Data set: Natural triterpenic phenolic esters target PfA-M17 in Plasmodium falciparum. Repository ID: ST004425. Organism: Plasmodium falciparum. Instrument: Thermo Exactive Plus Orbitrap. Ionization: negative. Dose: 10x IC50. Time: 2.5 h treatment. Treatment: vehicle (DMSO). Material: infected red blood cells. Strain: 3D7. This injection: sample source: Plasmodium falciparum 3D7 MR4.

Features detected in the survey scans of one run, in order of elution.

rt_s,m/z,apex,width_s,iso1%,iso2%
613,155.032,1.5e6,9,6,-
613,275.202,1.4e6,20,15,58
613,274.202,1.0e6,24,-,-
613,116.928,9.5e5,48,-,-
613,390.286,6.6e5,21,23,-
613,197.043,6.2e5,7,-,-
614,259.021,8.5e5,3,-,-
614,242.176,5.7e5,15,18,-
615,115.040,1.6e6,8,5,-
615,217.002,4.3e6,3,-,-
616,665.104,1.4e6,5,19,-
616,635.122,1.2e6,3,18,-
616,229.011,1.2e6,5,5,-
616,289.213,1.2e6,27,13,-
616,415.034,7.3e5,4,8,-
616,285.254,6.0e5,5,16,-
616,294.254,1.5e6,5,19,-
616,237.091,1.3e6,6,9,5
616,212.129,9.8e5,5,12,-
616,290.197,8.0e5,5,15,-
616,344.244,7.2e5,5,19,-
616,210.150,6.8e5,7,13,-
616,359.291,6.4e5,6,22,-
616,285.218,5.0e5,6,15,-
617,201.025,2.6e6,27,-,-
617,345.239,1.1e6,11,-,-
617,136.076,8.8e5,5,8,-
617,259.129,1.7e6,6,13,-
618,321.194,7.3e5,11,17,37
619,372.170,8.7e5,29,-,-
619,343.041,1.5e6,5,10,-
620,523.083,5.2e5,4,15,-
621,201.025,3.8e6,14,7,14
621,299.005,1.9e6,26,9,-
621,234.975,1.2e6,36,-,-
621,283.028,8.0e5,26,6,-
621,202.987,7.9e5,18,6,-
623,261.029,5.1e5,18,-,-
625,505.166,8.2e5,5,18,-
625,245.034,5.7e5,29,-,-
628,259.022,2.9e6,8,-,-
630,199.001,9.4e5,7,5,-
631,248.032,3.4e6,6,9,1
632,223.019,1.8e6,33,-,-
632,200.165,1.6e6,10,-,-
632,130.944,6.0e5,133,-,-
634,218.139,2.5e6,11,-,-
634,145.050,1.1e6,8,7,-
638,201.025,2.1e6,16,-,-
638,200.165,1.7e6,3,-,-
638,185.043,1.3e6,23,-,-
638,205.028,7.8e5,7,6,5
644,218.139,2.6e6,17,-,-
644,200.165,1.8e6,17,-,-
645,226.144,1.7e6,26,13,-
650,245.114,1.1e6,7,12,-
651,129.055,5.5e5,28,7,-
654,117.019,1.8e6,2,-,-
655,217.002,4.2e6,12,-,-
655,219.087,7.8e5,9,-,-
656,177.076,4.5e6,13,-,-
657,485.134,5.2e5,6,18,-
658,199.022,3.0e6,3,7,-
659,118.022,3.2e6,5,1,1
659,257.027,2.2e6,3,10,2
660,423.152,6.8e5,6,18,-
664,372.141,3.4e6,6,16,2
664,332.146,9.1e5,5,14,-
666,169.048,1.2e6,6,-,-
667,117.055,6.3e5,29,6,-
673,217.002,2.9e6,5,-,-
674,218.139,2.6e6,10,-,-
675,178.080,5.5e5,25,-,-
681,195.033,3.1e6,6,7,5
683,276.198,5.2e6,22,13,1
683,169.048,4.4e6,11,-,-
683,173.081,2.9e6,9,-,-
683,232.118,1.7e6,21,-,-
683,261.134,1.7e6,6,-,-
683,129.055,1.5e6,9,6,-
683,275.202,1.2e6,35,16,57
684,209.058,1.2e6,12,-,-
684,429.369,6.5e5,28,-,-
684,122.024,2.7e6,3,8,-
686,218.139,2.7e6,10,-,-
687,122.024,2.9e6,3,-,-
689,232.118,1.9e6,6,-,-
689,209.058,1.7e6,5,-,-
689,218.103,1.1e6,3,-,-
689,116.928,5.4e5,69,-,-
690,276.198,4.6e6,8,-,-
690,217.002,2.1e6,23,-,-
690,296.184,2.0e6,39,14,-
690,388.270,1.9e6,41,21,2
690,159.066,1.8e6,8,7,-
690,218.103,1.7e6,5,9,-
690,390.285,8.6e5,56,24,-
690,123.021,5.5e5,39,-,-
691,387.286,5.1e5,59,21,-
693,197.079,2.6e6,5,-,-
693,232.118,2.3e6,5,-,-
693,209.058,2.2e6,5,-,-
693,324.215,5.8e5,32,20,-
696,131.035,1.1e6,14,5,-
696,260.113,5.4e5,35,12,-
700,209.058,2.6e6,10,-,-
700,232.119,2.6e6,10,-,-
700,275.088,1.2e6,6,11,-
702,260.150,1.9e6,13,-,-
702,344.280,7.1e5,68,-,-
705,209.058,2.8e6,2,-,-
705,283.054,5.6e5,6,11,-
707,219.087,1.9e6,64,-,-
707,262.129,1.4e6,41,-,-
707,245.034,1.4e6,31,-,-
707,262.165,1.3e6,49,14,-
707,242.176,1.1e6,41,15,-
707,290.160,9.4e5,42,-,-
707,243.062,6.2e5,5,9,-
707,173.129,5.1e5,76,-,-
707,346.125,2.8e6,6,14,-
707,251.051,1.2e6,30,9,-
707,279.082,1.0e6,24,11,-
707,273.065,7.6e5,26,-,-
707,359.157,7.2e5,6,17,-
710,211.055,9.8e5,42,-,-
711,490.178,7.7e5,6,18,-
712,246.170,4.6e6,16,-,-
712,229.046,1.2e6,6,8,6
712,277.128,1.0e6,42,-,-
712,269.038,6.6e5,6,-,-
714,304.078,1.5e6,6,10,-
714,141.055,5.3e5,23,9,-
715,488.235,3.5e6,6,20,3
716,132.030,2.6e6,2,-,-
718,131.035,1.2e6,16,6,-
719,275.088,2.7e6,6,11,-
719,318.093,9.2e5,9,-,-
720,257.039,1.7e6,7,8,-
720,176.032,7.6e5,7,-,-
721,373.060,1.4e6,6,13,-
721,158.009,9.5e5,6,-,-
721,274.961,5.5e5,6,-,-
721,285.070,9.3e5,7,11,-
721,360.141,7.4e5,6,16,-
721,115.003,5.0e5,7,-,-
722,359.157,5.1e5,6,18,-
723,363.034,1.0e6,7,11,-
723,161.045,5.7e5,10,-,-
724,147.030,7.5e5,10,-,-
725,178.080,6.1e5,27,-,-
727,232.118,3.4e6,27,-,-
727,216.160,2.1e6,34,12,-
727,217.107,2.0e6,68,-,-
727,230.176,2.0e6,48,-,-
727,235.118,1.8e6,75,-,-
727,389.167,1.3e6,6,17,-
727,174.085,1.3e6,39,4,-
727,304.078,7.7e5,8,11,-
727,361.099,6.8e5,6,12,-
727,243.062,6.1e5,7,10,-
729,261.072,3.2e6,8,11,-
729,121.029,2.2e6,6,8,-
729,208.074,4.9e5,50,-,-
729,260.150,3.2e6,32,-,-
729,263.149,2.6e6,41,14,-
729,158.118,2.4e6,39,9,-
729,172.098,2.0e6,50,-,-
729,245.139,1.3e6,42,13,-
729,228.196,1.1e6,30,-,-
729,373.306,1.1e6,63,22,-
729,251.051,1.0e6,12,10,-
729,279.082,9.4e5,12,13,-
729,234.134,8.3e5,32,11,-
729,174.113,7.4e5,50,10,-
729,247.118,7.3e5,46,-,-
729,296.183,7.2e5,12,-,-
729,198.082,6.5e5,13,11,-
732,358.125,7.3e5,11,17,-
732,149.062,1.0e6,42,5,-
733,474.235,2.1e6,5,24,3
734,141.017,4.4e6,3,-,-
734,229.046,1.5e6,5,8,-
734,269.038,7.4e5,6,10,-
734,472.167,6.5e5,8,22,-
734,332.146,4.0e6,6,14,-
735,356.103,1.1e6,5,17,-
736,152.071,8.5e5,6,9,-
738,275.021,3.0e6,6,10,3
738,289.017,1.9e6,5,9,3
738,267.035,9.8e5,5,10,-
738,274.025,7.9e5,5,11,37
739,215.017,2.1e6,8,-,-
739,159.010,5.8e5,10,-,-
740,243.048,1.7e6,9,-,-
743,232.118,1.5e6,43,-,-
744,129.019,2.5e6,6,5,-
744,148.033,1.3e6,6,18,-
745,192.095,2.9e6,5,-,-
745,261.054,7.7e5,6,10,-
746,245.114,1.3e6,6,10,-
746,444.209,7.3e5,6,19,-
746,191.096,5.2e5,9,-,-
746,217.107,2.1e6,47,-,-
746,229.191,1.5e6,23,13,-
746,145.050,7.9e5,9,8,-
746,317.244,7.5e5,24,20,-
746,279.082,7.0e5,22,-,-
746,228.160,5.5e5,42,-,-
746,227.176,5.1e5,23,15,-
747,138.056,3.0e6,2,-,-
747,215.184,2.4e6,43,-,-
747,289.213,1.7e6,28,15,-
747,234.134,8.1e5,42,-,-
747,191.087,5.9e5,3,-,-
748,390.285,6.4e5,34,24,-
748,185.043,6.0e5,34,-,-
749,114.092,5.7e5,21,-,-
749,282.207,5.2e5,17,-,-
749,264.048,7.2e5,5,13,-
749,300.217,5.1e5,16,18,-
750,182.045,4.0e6,6,9,-
750,123.032,1.5e6,5,7,-
750,191.096,5.6e5,15,-,-
751,141.055,1.7e6,13,9,-
751,373.306,1.3e6,23,-,-
751,474.183,6.7e5,6,18,-
752,236.023,7.2e5,5,-,-
753,177.076,2.8e6,12,-,-
753,210.149,5.7e5,39,16,-
753,240.160,7.6e5,15,15,-
753,177.022,6.4e5,5,-,-
754,302.099,1.9e6,6,12,-
755,273.095,6.4e5,13,13,-
755,152.071,7.5e5,6,11,-
756,251.051,8.5e5,36,-,-
756,296.183,9.1e5,32,17,-
759,276.198,1.9e6,39,-,-
759,223.019,5.9e5,34,-,-
761,174.040,2.1e6,6,7,-
761,236.023,8.7e5,5,7,-
762,200.165,4.8e6,30,12,-
762,172.097,1.6e6,44,-,-
762,217.002,1.1e6,40,7,-
762,159.066,1.0e6,38,-,-
763,160.025,5.1e6,12,6,1
763,129.055,5.3e5,39,-,-
764,343.075,7.5e5,6,-,-
764,440.250,5.0e5,6,23,-
765,523.152,5.3e5,4,19,-
766,145.050,7.9e5,9,-,-
767,188.056,5.2e6,5,7,1
767,177.076,3.5e6,17,-,-
767,131.071,7.1e5,27,-,-
768,245.113,1.4e6,6,12,-
770,257.077,5.3e5,5,10,-
770,341.244,7.3e5,41,21,-
771,261.055,9.3e5,6,11,-
771,243.062,1.6e6,5,12,-
774,259.129,6.3e5,5,13,-
774,335.210,5.8e5,16,18,-
774,387.286,5.6e5,39,20,-
774,244.191,4.0e6,19,14,-
774,359.254,1.5e6,29,-,-
774,230.175,1.4e6,41,13,-
774,147.066,1.1e6,14,7,-
774,209.058,5.6e5,40,-,-
776,268.191,5.5e5,16,-,-
777,232.046,1.8e6,6,8,-
777,166.996,1.5e6,5,5,-
777,115.040,7.4e5,13,-,-
777,349.026,5.1e5,7,14,-
777,313.017,7.2e5,4,11,-
778,141.017,4.7e6,3,-,-
778,376.135,2.1e6,6,15,-
778,218.066,1.9e6,5,9,-
778,244.155,2.0e6,9,-,-
778,245.077,1.6e6,6,11,-
779,256.191,1.1e6,12,-,-
779,145.086,2.6e6,12,8,-
779,202.108,1.6e6,8,-,-
779,143.071,1.2e6,10,-,-
779,290.160,7.2e5,40,-,-
779,228.196,6.1e5,50,-,-
779,332.207,4.9e5,11,18,-
780,117.055,1.7e6,12,6,-
780,157.050,9.2e5,7,7,-
781,306.066,2.7e6,2,-,-
781,316.114,5.7e5,6,12,-
782,633.125,1.1e6,11,-,-
784,306.066,3.9e6,3,23,-
784,917.218,3.1e6,5,82,-
785,117.055,9.4e5,7,-,-
786,218.139,2.7e6,5,-,-
787,145.087,1.8e6,6,-,-
788,275.088,2.2e6,5,11,-
788,133.014,1.0e6,14,-,-
788,289.221,7.1e5,3,-,-
789,417.198,1.7e6,5,18,-
789,554.122,1.3e6,6,18,9
790,262.129,1.0e6,12,13,-
790,159.066,3.2e6,3,9,-
790,332.207,5.1e5,29,-,-
791,202.108,2.1e6,10,11,-
791,187.097,8.7e5,6,9,-
791,290.160,7.2e5,13,17,-
792,233.102,4.5e6,32,-,-
792,141.017,4.1e6,6,-,-
792,159.066,3.7e6,6,8,-
792,143.071,2.6e6,9,9,-
792,238.084,5.8e5,9,10,33
792,261.134,2.2e6,19,-,-
792,197.079,1.4e6,16,8,-
792,145.050,1.3e6,8,8,7
792,158.082,1.0e6,6,7,-
793,112.985,7.7e5,10,-,-
793,174.956,2.1e6,9,-,-
793,265.082,1.8e6,5,14,-
793,360.048,5.4e5,5,12,-
794,173.081,4.7e6,30,-,-
794,258.207,3.3e6,12,17,-
794,276.198,1.1e6,17,14,-
794,260.150,7.3e5,31,15,-
794,149.062,5.4e5,29,-,-
795,263.149,7.9e5,27,-,-
795,219.087,6.9e5,30,-,-
795,473.134,5.7e5,6,18,-
795,141.092,5.6e5,35,-,-
795,401.337,5.1e5,13,-,-
796,191.019,4.0e6,3,-,-
796,129.019,3.5e6,6,5,-
796,174.956,2.5e6,3,-,-
797,376.042,5.9e5,6,-,-
797,382.100,2.6e6,5,16,-
798,161.081,3.5e6,4,-,-
798,191.096,5.8e5,8,14,-
799,141.017,4.0e6,10,-,-
799,205.035,1.0e6,6,7,-
799,373.172,8.9e5,5,17,-
800,316.150,6.2e5,6,16,-
800,417.162,1.3e6,6,19,-
801,290.214,2.6e6,16,14,-
802,161.081,4.8e6,4,7,-
802,289.217,6.1e5,14,17,-
803,190.054,2.7e6,5,5,2
804,402.010,5.1e6,5,10,2
804,217.015,5.6e5,12,-,-
806,115.003,3.8e6,3,5,-
806,443.123,7.7e5,6,18,-
807,231.014,1.1e6,4,9,-
808,115.003,3.8e6,3,5,-
808,242.212,2.8e6,14,16,-
808,156.102,6.5e5,35,-,-
808,143.071,4.5e6,7,8,-
808,141.017,3.6e6,12,-,-
808,218.139,3.2e6,31,-,-
808,244.155,2.6e6,29,13,-
808,304.176,1.5e6,31,17,-
808,386.015,7.4e5,6,8,-
808,280.131,6.7e5,26,14,34
808,129.055,5.3e5,12,-,-
812,131.071,3.5e6,5,-,-
813,232.155,3.5e6,5,-,-
813,435.118,8.9e5,5,17,-
813,248.023,8.4e5,6,11,-
813,429.019,7.6e5,5,11,-
813,228.160,9.0e5,10,12,-
814,274.165,1.6e6,25,-,-
814,443.123,7.9e5,5,-,-
815,232.155,3.8e6,2,12,-
815,230.175,1.8e6,23,-,-
815,399.009,1.4e6,5,10,-
815,376.081,5.2e5,5,-,-
815,131.071,3.9e6,4,6,-
815,246.017,5.4e5,6,-,-
816,368.998,4.0e6,4,10,3
816,461.009,5.4e5,4,-,-
816,604.068,4.3e6,4,16,-
816,524.980,1.4e6,2,-,-
816,751.039,7.8e5,3,-,-
816,377.012,6.4e5,3,-,-
817,274.980,3.1e6,4,7,-
817,202.035,1.9e6,4,6,-
817,308.977,1.0e6,4,-,-
817,377.084,9.0e5,4,-,-
817,168.990,5.1e5,3,-,-
817,741.010,4.9e6,3,17,5
817,210.981,1.2e6,5,-,-
817,544.962,7.4e5,4,-,-
817,780.032,5.2e5,4,-,-
818,690.915,1.9e6,4,10,-
818,916.973,8.2e5,5,27,-
818,450.980,6.0e5,3,-,-
819,290.967,1.3e6,5,6,-
819,712.876,8.0e5,5,-,-
819,374.878,7.5e5,10,-,-
819,466.930,6.8e5,5,-,-
819,546.942,6.0e5,3,-,-
819,174.627,5.0e5,2,-,-
819,866.878,5.0e5,3,-,-
